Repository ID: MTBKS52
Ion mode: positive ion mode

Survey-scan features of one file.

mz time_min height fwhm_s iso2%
113.971 1.67 2.7e1 9 -
158.966 1.69 2.5e1 16 -
524.209 1.71 2.1e1 5 -
147.042 1.71 1.2e1 4 -
102.095 1.72 1.6e1 15 -
205.039 1.73 1.9e1 3 -
246.153 1.73 1.1e1 5 -
121.068 1.74 1.9e1 7 -
186.967 1.75 1.0e1 3 -
143.962 1.76 1.4e1 5 -
147.052 1.78 1.7e1 5 -
348.081 1.78 3.9e1 9 -
130.977 1.78 2.0e1 2 -
143.039 1.79 1.1e1 4 -
385.095 1.81 5.1e1 3 -
313.587 1.81 2.6e1 4 -
290.581 1.81 1.6e1 3 -
130.055 1.82 6.0e1 3 -
241.163 1.82 3.1e1 4 -
568.147 1.82 1.8e1 3 -
106.056 1.82 1.0e1 2 -
696.085 1.83 3.3e1 4 -
172.068 1.83 1.0e1 4 -
219.049 1.85 1.5e1 4 -
355.084 1.88 5.2e1 4 -
381.093 1.88 1.6e1 4 -
119.052 1.89 5.3e1 4 -
667.080 1.89 3.5e1 3 -
275.030 1.89 3.5e1 6 -
538.144 1.89 3.3e1 4 -
289.978 1.89 3.3e1 5 -
334.041 1.89 1.3e1 4 -
666.087 1.89 4.7e1 4 -
275.565 1.89 2.9e1 4 -
152.060 1.89 2.6e1 5 -
814.280 1.89 2.2e1 3 -
408.007 1.90 4.4e1 4 -
219.144 1.90 4.1e1 3 -
169.023 1.92 3.1e1 7 -
189.129 1.92 2.9e1 4 -
549.252 1.92 1.1e1 5 -
159.034 1.93 2.2e1 9 -
130.975 1.94 1.8e1 3 -
116.076 1.95 9.1e0 4 -
260.168 1.96 4.7e1 6 -
449.225 1.96 1.6e1 5 -
121.071 1.97 2.1e1 4 -
137.065 1.98 2.6e1 3 -
219.138 2.00 4.7e1 4 -
130.970 2.00 1.5e1 4 -
128.955 2.00 1.5e1 9 -
155.006 2.01 2.0e1 3 -
233.153 2.02 4.3e1 5 -
780.324 2.02 4.3e1 3 -
284.107 2.04 5.1e1 3 -
134.107 2.04 9.1e0 4 -
258.152 2.05 3.8e1 4 -
474.232 2.06 2.7e1 4 -
470.159 2.06 1.2e1 4 -
128.963 2.09 2.0e1 4 -
143.115 2.09 1.1e1 4 -
142.970 2.09 9.1e0 5 -
241.164 2.11 4.5e1 8 -
153.020 2.11 1.2e1 3 -
128.957 2.15 2.3e1 6 -
130.971 2.15 1.9e1 18 -
120.083 2.15 9.8e0 3 -
114.979 2.15 8.1e0 6 -
422.112 2.16 2.6e1 5 -
203.143 2.16 2.1e1 4 -
129.107 2.16 1.0e1 4 -
478.114 2.16 3.1e1 4 -
366.151 2.16 1.5e1 2 -
481.120 2.19 3.1e1 3 -
111.024 2.19 1.5e1 6 -
127.050 2.19 9.1e0 5 -
128.960 2.20 2.0e1 3 -
155.007 2.22 2.7e1 12 -
565.151 2.22 1.2e1 3 -
269.121 2.24 4.0e1 4 -
179.081 2.24 1.4e1 3 -
383.203 2.25 9.1e0 5 -
351.119 2.26 4.3e1 5 -
177.111 2.26 1.6e1 3 -
192.089 2.26 1.0e1 4 -
166.094 2.27 1.1e1 13 -
102.096 2.29 1.9e1 6 -
490.143 2.29 1.7e1 3 -
130.054 2.32 8.4e0 7 -
114.971 2.33 1.1e1 17 -
331.200 2.34 1.4e1 4 -
120.083 2.35 9.1e0 3 -
314.189 2.37 3.3e1 3 -
128.957 2.37 2.8e1 3 -
186.964 2.37 1.9e1 11 -
318.173 2.38 3.1e1 3 -
186.960 2.39 1.1e1 4 -
328.202 2.41 3.4e1 4 -
102.095 2.42 2.4e1 17 -
305.129 2.43 5.2e1 3 -
128.957 2.43 2.7e1 4 -
169.056 2.44 5.6e1 5 -
187.065 2.44 4.1e1 3 -
158.967 2.44 4.4e1 20 -
130.971 2.44 2.2e1 6 -
166.083 2.44 1.0e1 3 -
113.969 2.45 5.1e1 33 -
554.728 2.45 1.6e1 2 -
215.146 2.46 2.7e1 7 -
138.057 2.46 1.9e1 4 -
111.024 2.48 1.6e1 8 -
286.187 2.49 2.8e1 3 -
362.207 2.49 1.7e1 5 -
103.057 2.55 5.0e1 3 -
166.405 2.55 3.1e1 3 -
195.123 2.57 1.0e1 5 -
179.076 2.58 4.4e1 2 -
137.066 2.59 5.1e1 3 -
344.094 2.59 4.1e1 2 -
746.397 2.60 1.2e1 3 -
295.146 2.62 3.3e1 4 -
128.958 2.62 2.6e1 14 -
130.972 2.62 2.4e1 4 -
186.967 2.62 1.3e1 3 -
215.152 2.62 1.2e1 7 -
200.146 2.63 1.6e1 4 -
100.511 2.63 9.1e0 6 -
385.128 2.64 3.7e1 2 -
169.053 2.64 3.0e1 3 -
246.145 2.64 1.4e1 3 -
261.051 2.65 5.1e1 3 -
137.027 2.65 2.5e1 4 -
195.129 2.66 2.7e1 4 -
249.131 2.66 4.2e1 2 -
382.177 2.67 2.5e1 6 -
142.966 2.67 1.0e1 4 -
186.963 2.68 1.6e1 6 -
102.098 2.69 1.9e1 4 -
120.083 2.70 1.1e1 9 -
304.194 2.71 2.6e1 4 -
290.174 2.72 3.1e1 2 -
317.202 2.73 9.1e0 4 -
279.146 2.74 5.1e1 4 -
177.055 2.76 1.9e1 5 -
158.969 2.77 4.3e1 19 -
404.165 2.77 3.9e1 3 -
111.023 2.77 1.2e1 2 -
331.011 2.78 3.4e1 4 -
112.080 2.78 1.3e1 4 -
288.202 2.79 1.7e1 3 -
185.990 2.79 1.4e1 7 -
344.197 2.79 1.2e1 2 -
128.954 2.82 2.5e1 9 -
159.034 2.83 3.5e1 4 -
102.097 2.83 2.2e1 8 -
462.231 2.83 1.1e1 5 -
259.049 2.84 4.5e1 5 -
254.098 2.84 1.9e1 3 -
513.272 2.84 1.0e1 5 -
114.978 2.84 9.1e0 5 -
234.154 2.85 2.0e1 4 -
199.066 2.86 1.4e1 3 -
155.001 2.87 2.6e1 11 -
235.152 2.90 4.2e1 3 -
379.130 2.90 1.1e1 3 -
231.182 2.91 4.3e1 3 -
470.138 2.91 1.5e1 4 -
158.966 2.92 4.2e1 6 -
350.077 2.93 4.8e1 4 -
229.159 2.93 4.3e1 3 -
168.072 2.93 2.3e1 3 -
342.220 2.93 4.8e1 3 -
335.117 2.93 4.7e1 4 -
314.190 2.93 3.0e1 3 -
116.076 2.93 1.0e1 3 -
128.956 2.94 2.5e1 3 -
115.964 2.94 8.5e0 4 -
417.249 2.95 1.2e1 4 -
158.004 2.95 9.1e0 8 -
332.230 2.97 2.7e1 3 -
111.023 2.99 2.4e1 23 -
130.973 3.00 3.0e1 3 -
128.958 3.00 2.7e1 3 -
115.969 3.00 1.0e1 7 -
146.068 3.01 2.9e1 3 -
757.211 3.03 2.1e1 4 -
686.204 3.04 9.1e0 3 -
916.221 3.07 1.5e1 4 -
236.159 3.10 2.7e1 3 -
169.983 3.10 1.1e1 2 -
110.023 3.10 9.1e0 7 -
130.973 3.11 3.4e1 8 -
127.043 3.12 1.3e1 2 -
185.995 3.12 1.2e1 6 -
113.970 3.14 5.8e1 38 -
158.969 3.15 4.6e1 16 -
185.952 3.15 8.3e0 4 -
223.113 3.19 4.4e1 3 -
304.186 3.20 1.9e1 4 -
158.008 3.21 8.5e0 3 -
443.029 3.21 2.3e1 3 -
114.978 3.22 8.1e0 8 -
267.143 3.23 5.3e1 3 -
442.028 3.23 1.2e1 3 -
743.208 3.24 3.5e1 5 -
201.015 3.24 1.3e1 8 -
389.229 3.25 1.3e1 6 -
100.510 3.25 9.1e0 4 -
155.004 3.26 2.8e1 7 -
596.128 3.26 1.2e1 4 -
158.968 3.26 4.4e1 11 -
100.514 3.26 9.1e0 8 -
727.219 3.27 3.3e1 3 -
596.636 3.28 8.4e0 5 -
494.179 3.30 3.1e1 4 -
441.113 3.32 1.8e1 3 -
402.249 3.32 1.3e1 4 -
100.514 3.33 1.0e1 5 -
265.160 3.34 5.1e1 3 -
730.185 3.35 5.6e1 3 -
209.162 3.35 4.7e1 2 -
132.106 3.35 9.1e0 4 -
600.168 3.37 1.9e1 3 -
102.096 3.37 2.9e1 14 -
182.983 3.37 1.4e1 6 -
111.024 3.38 2.5e1 11 -
114.096 3.38 2.5e1 3 -
743.223 3.39 3.5e1 4 -
115.967 3.39 1.3e1 9 -
744.217 3.39 1.1e1 6 -
112.021 3.39 9.2e0 12 -
128.961 3.41 3.1e1 3 -
102.093 3.41 2.6e1 4 -
201.014 3.41 9.1e0 5 -
155.002 3.42 2.4e1 5 -
147.050 3.43 4.7e1 5 -
743.203 3.43 2.3e1 3 -
286.190 3.45 1.0e1 4 -
693.092 3.46 4.4e1 3 -
115.971 3.46 9.1e0 5 -
788.235 3.47 3.7e1 3 -
265.164 3.47 2.3e1 3 -
259.127 3.47 1.8e1 4 -
128.958 3.48 2.8e1 9 -
474.294 3.49 1.1e1 2 -
473.281 3.50 3.0e1 3 -
158.969 3.51 4.5e1 4 -
259.117 3.51 2.6e1 4 -
113.969 3.52 4.8e1 32 -
130.974 3.52 2.6e1 9 -
110.022 3.52 1.1e1 11 -
155.006 3.53 2.2e1 5 -
158.009 3.53 9.5e0 7 -
102.096 3.54 2.3e1 20 -
163.105 3.55 5.0e1 3 -
117.097 3.55 5.0e1 4 -
594.813 3.55 4.9e1 3 -
127.082 3.55 3.2e1 4 -
377.183 3.57 1.8e1 5 -
186.967 3.58 2.0e1 4 -
147.054 3.58 9.1e0 4 -
158.966 3.59 3.4e1 3 -
166.092 3.59 1.4e1 5 -
1742.444 3.59 5.6e1 3 -
634.061 3.59 4.7e1 3 -
338.558 3.59 1.8e1 4 -
634.577 3.59 1.2e1 3 -
597.159 3.60 5.0e1 4 -
564.147 3.60 3.9e1 3 -
1795.362 3.60 3.4e1 3 -
609.115 3.60 3.2e1 4 -
694.107 3.60 2.9e1 4 -
139.972 3.63 1.3e1 5 -
438.193 3.64 3.3e1 4 -
130.163 3.64 2.7e1 4 -
130.970 3.64 2.6e1 15 -
565.180 3.64 1.8e1 4 -
155.009 3.65 2.5e1 6 -
158.006 3.65 1.0e1 3 -
727.215 3.66 5.7e1 3 -
128.954 3.67 1.9e1 6 -
221.090 3.68 2.1e1 4 -
147.049 3.69 3.6e1 5 -
280.085 3.70 2.9e1 4 -
488.258 3.70 2.0e1 4 -
774.222 3.70 2.4e1 3 -
237.118 3.70 1.6e1 3 -
201.012 3.70 1.6e1 9 -
652.173 3.70 9.7e0 4 -
128.958 3.73 2.3e1 7 -
155.006 3.74 2.3e1 4 -
201.016 3.75 1.3e1 4 -
112.021 3.75 1.1e1 7 -
479.195 3.76 1.0e1 3 -
693.106 3.76 9.1e0 4 -
245.193 3.77 4.6e1 4 -
600.133 3.78 2.0e1 4 -
209.122 3.78 9.4e0 5 -
680.088 3.79 5.1e1 5 -
581.394 3.79 3.0e1 3 -
182.987 3.79 1.2e1 5 -
681.078 3.80 5.3e1 6 -
1795.386 3.80 4.9e1 4 -
1794.352 3.80 3.6e1 5 -
614.161 3.81 6.0e1 9 -
581.736 3.81 5.8e1 5 -
582.525 3.81 4.4e1 4 -
609.117 3.81 4.1e1 4 -
1217.235 3.81 3.9e1 5 -
187.111 3.81 1.1e1 2 -
1745.525 3.81 1.6e1 3 -
924.662 3.81 1.3e1 5 -
1247.212 3.81 1.2e1 5 -
207.075 3.83 1.3e1 5 -
608.623 3.84 4.8e1 6 -
603.144 3.84 4.7e1 3 -
680.080 3.84 4.5e1 4 -
728.223 3.84 2.5e1 3 -
611.142 3.84 2.0e1 4 -
1185.268 3.84 1.7e1 6 -
635.082 3.85 4.9e1 4 -
924.148 3.85 1.6e1 4 -
678.097 3.85 1.1e1 4 -
1247.225 3.85 1.0e1 4 -
634.074 3.86 5.7e1 5 -
338.563 3.86 2.9e1 3 -
633.072 3.86 1.1e1 4 -
474.284 3.86 1.4e1 3 -
207.147 3.87 4.8e1 3 -
599.611 3.87 2.1e1 2 -
1167.287 3.87 2.0e1 3 -
1710.474 3.88 4.1e1 2 -
1199.242 3.88 2.8e1 5 -
377.164 3.88 1.9e1 3 -
158.965 3.89 2.3e1 2 -
724.092 3.89 1.8e1 3 -
385.136 3.92 4.7e1 2 -
333.054 3.92 2.5e1 2 -
706.102 3.92 1.1e1 3 -
627.170 3.93 5.6e1 3 -
649.128 3.93 3.0e1 5 -
650.119 3.93 1.1e1 4 -
155.008 3.96 2.6e1 8 -
201.017 3.97 1.0e1 5 -
640.292 3.97 3.3e1 3 -
325.154 3.97 2.8e1 3 -
102.098 3.97 2.3e1 8 -
186.960 3.99 1.5e1 9 -
158.969 4.00 4.6e1 4 -
111.988 4.00 1.0e1 6 -
207.142 4.01 5.5e1 4 -
653.819 4.03 4.4e1 2 -
127.082 4.03 4.1e1 3 -
109.072 4.03 9.1e0 2 -
592.125 4.04 5.4e1 2 -
587.145 4.05 5.9e1 4 -
1184.254 4.05 4.7e1 3 -
665.090 4.05 4.6e1 3 -
1748.385 4.05 3.7e1 3 -
1521.318 4.07 5.1e1 3 -
1296.230 4.07 3.5e1 3 -
293.079 4.08 3.8e1 4 -
958.159 4.08 3.2e1 4 -
925.226 4.08 2.9e1 3 -
603.117 4.08 2.4e1 6 -
1524.310 4.08 1.3e1 2 -
1068.126 4.09 5.1e1 3 -
102.095 4.09 1.8e1 7 -
612.168 4.11 5.0e1 7 -
151.044 4.12 4.8e1 3 -
481.106 4.12 3.9e1 3 -
619.087 4.14 4.1e1 5 -
1151.301 4.15 3.0e1 4 -
1186.276 4.15 1.5e1 3 -
592.622 4.16 2.9e1 5 -
141.058 4.16 1.5e1 3 -
551.151 4.17 6.1e1 4 -
665.088 4.17 2.8e1 4 -
445.118 4.17 2.3e1 4 -
664.097 4.18 3.4e1 4 -
588.154 4.18 1.6e1 5 -
463.225 4.18 9.1e0 3 -
607.137 4.19 9.1e0 5 -
113.967 4.19 3.8e1 6 -
581.157 4.19 3.6e1 6 -
757.233 4.21 5.3e1 6 -
130.971 4.22 1.9e1 10 -
158.013 4.22 1.3e1 6 -
186.963 4.24 2.0e1 5 -
158.966 4.25 3.5e1 13 -
110.024 4.25 1.1e1 2 -
651.090 4.28 4.1e1 4 -
1837.405 4.29 4.3e1 3 -
636.257 4.30 4.5e1 3 -
325.052 4.30 1.9e1 4 -
338.098 4.32 4.1e1 3 -
540.197 4.32 1.8e1 4 -
593.157 4.34 3.6e1 7 -
816.238 4.34 2.1e1 3 -
185.992 4.34 1.4e1 5 -
